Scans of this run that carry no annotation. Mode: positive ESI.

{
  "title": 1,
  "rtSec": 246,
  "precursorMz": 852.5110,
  "x": [850.496, 852.511],
  "i": [1, 100]
}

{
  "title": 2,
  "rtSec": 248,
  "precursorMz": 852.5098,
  "x": [852.511],
  "i": [100]
}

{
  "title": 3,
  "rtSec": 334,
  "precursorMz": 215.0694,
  "x": [179.003, 184.111, 185.116, 212.106, 213.111],
  "i": [10, 99, 19, 100, 13]
}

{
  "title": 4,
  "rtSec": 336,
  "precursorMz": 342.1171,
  "x": [212.107, 258.077, 268.096, 269.100, 276.092, 286.108, 294.101, 314.085, 316.090, 319.102, 328.101, 333.115, 334.096, 342.115],
  "i": [8, 9, 100, 25, 15, 5, 8, 17, 8, 6, 20, 7, 15, 14]
}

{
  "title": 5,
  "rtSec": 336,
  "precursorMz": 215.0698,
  "x": [103.005, 184.111, 185.114, 212.105],
  "i": [16, 99, 36, 100]
}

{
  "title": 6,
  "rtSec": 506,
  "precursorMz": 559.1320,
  "x": [355.065, 559.132],
  "i": [3, 100]
}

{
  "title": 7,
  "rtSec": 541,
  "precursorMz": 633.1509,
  "x": [158.964, 184.887, 223.060, 224.064, 225.063, 286.006, 287.009, 299.064, 301.073, 355.072, 356.072, 357.072, 361.022, 633.151],
  "i": [2, 2, 2, 4, 3, 2, 3, 3, 2, 4, 3, 6, 4, 100]
}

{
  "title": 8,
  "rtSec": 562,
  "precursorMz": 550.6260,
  "x": [184.884, 550.629],
  "i": [6, 100]
}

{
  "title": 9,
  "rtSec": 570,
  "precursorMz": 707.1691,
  "x": [184.888, 707.169],
  "i": [7, 100]
}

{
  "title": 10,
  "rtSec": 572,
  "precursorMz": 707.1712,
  "x": [184.889, 355.072, 356.071, 707.170],
  "i": [10, 6, 6, 100]
}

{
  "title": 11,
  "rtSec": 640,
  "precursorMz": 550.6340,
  "x": [298.347, 550.630],
  "i": [3, 100]
}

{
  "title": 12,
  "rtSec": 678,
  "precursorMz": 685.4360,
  "x": [158.966, 226.952, 545.544, 685.437],
  "i": [1, 1, 1, 100]
}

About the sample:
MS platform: maXis
Preparation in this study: C18 reversed-phase UHPLC on a Bruker maXis Impact, positive polarity, LC-MS and LC-MS/MS.
Run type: standard
Method: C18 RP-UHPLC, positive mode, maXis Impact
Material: standard mix
Title: Food potato 2018
Tags: Food, potato
Accession: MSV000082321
